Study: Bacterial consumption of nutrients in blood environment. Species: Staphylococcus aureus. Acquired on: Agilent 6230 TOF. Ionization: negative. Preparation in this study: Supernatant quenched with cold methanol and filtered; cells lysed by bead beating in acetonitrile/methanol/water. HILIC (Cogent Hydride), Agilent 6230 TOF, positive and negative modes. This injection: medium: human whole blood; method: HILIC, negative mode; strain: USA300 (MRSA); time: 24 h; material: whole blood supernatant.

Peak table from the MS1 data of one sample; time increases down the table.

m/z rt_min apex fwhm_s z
275.942 4.44 2.3e4 34 -
209.989 4.44 1.9e4 7 -
334.927 4.44 1.4e4 22 -
350.911 4.44 8.7e3 10 -
289.137 4.44 6.9e3 10 -
254.956 4.46 2.2e4 33 -
309.991 4.46 1.1e4 22 -
137.001 4.46 7.6e3 15 -
259.043 4.46 7.0e3 27 -
235.958 4.47 1.9e4 28 -
220.955 4.47 1.7e4 30 -
301.071 4.47 1.4e4 29 -
270.053 4.47 1.0e4 48 -
187.008 4.47 8.7e3 26 -
218.958 4.47 8.5e3 13 -
295.101 4.47 6.1e3 6 -
225.948 4.47 5.9e3 16 -
186.008 4.49 1.1e4 6 -
268.018 4.51 1.8e4 10 -
269.008 4.51 1.5e4 9 -
264.940 4.51 1.1e4 7 -
111.866 4.51 1.1e4 11 -
1022.498 4.51 8.6e3 10 -
293.928 4.52 2.3e4 11 -
255.029 4.52 1.3e4 13 -
88.004 4.52 8.2e3 87 -
173.018 4.54 9.1e3 12 -
519.161 4.54 7.4e3 12 -
763.189 4.56 2.7e4 11 1
728.209 4.56 1.7e4 10 1
362.964 4.56 7.8e3 7 -
872.556 4.56 6.3e3 31 -
769.177 4.57 2.5e4 10 1
847.192 4.57 1.6e4 11 1
327.035 4.57 1.3e4 8 -
759.149 4.57 1.2e4 11 1
837.165 4.57 1.2e4 10 -
831.176 4.57 8.9e3 11 -
821.147 4.57 7.9e3 11 -
853.154 4.57 7.0e3 10 -
378.998 4.57 6.2e3 8 -
279.073 4.59 1.0e4 14 -
303.010 4.59 9.2e3 12 -
650.137 4.59 6.2e3 8 -
208.950 4.61 2.9e4 7 -
160.964 4.61 1.3e4 6 -
284.968 4.61 8.3e3 8 -
362.101 4.62 3.2e4 17 -
389.121 4.62 2.2e4 11 -
186.003 4.62 1.2e4 6 -
1038.016 4.62 7.3e3 6 -
539.134 4.62 6.0e3 7 -
256.931 4.64 1.9e4 11 -
355.917 4.64 1.4e4 38 -
341.049 4.64 1.3e4 12 -
255.034 4.64 1.2e4 6 -
236.922 4.64 9.1e3 11 -
195.935 4.64 8.7e3 6 -
316.085 4.66 1.7e4 8 -
111.871 4.66 1.1e4 12 -
174.075 4.66 1.0e4 8 -
377.078 4.66 9.6e3 20 -
383.037 4.66 9.3e3 6 -
378.100 4.66 9.3e3 10 -
286.139 4.66 8.2e3 14 -
373.093 4.66 7.8e3 11 -
798.251 4.66 6.7e3 5 -
951.271 4.66 6.7e3 7 -
293.930 4.67 2.5e4 12 -
246.022 4.67 1.7e4 8 -
230.007 4.67 1.6e4 8 -
361.044 4.67 1.6e4 4 -
356.907 4.67 1.5e4 8 -
238.932 4.67 1.4e4 16 -
270.057 4.67 1.3e4 13 -
418.090 4.67 1.3e4 5 -
174.015 4.67 1.2e4 7 -
306.029 4.67 1.2e4 18 -
1021.625 4.67 1.2e4 9 -
225.012 4.67 1.1e4 11 -
353.040 4.67 1.1e4 9 -
348.071 4.67 9.5e3 13 -
236.927 4.67 9.1e3 20 -
310.096 4.67 8.4e3 10 -
295.909 4.67 8.2e3 7 -
527.149 4.67 8.0e3 4 -
571.113 4.67 6.4e3 4 -
405.011 4.67 6.3e3 5 -
111.017 4.67 6.2e3 5 -
136.884 4.69 3.4e4 12 -
200.029 4.69 3.4e4 18 -
326.065 4.69 2.2e4 5 -
762.473 4.69 2.1e4 17 1
280.101 4.69 2.1e4 12 -
461.213 4.69 2.0e4 13 -
308.098 4.69 1.9e4 9 -
285.053 4.69 1.9e4 13 -
88.039 4.69 1.2e4 7 -
343.100 4.69 1.1e4 8 -
243.036 4.69 1.0e4 15 -
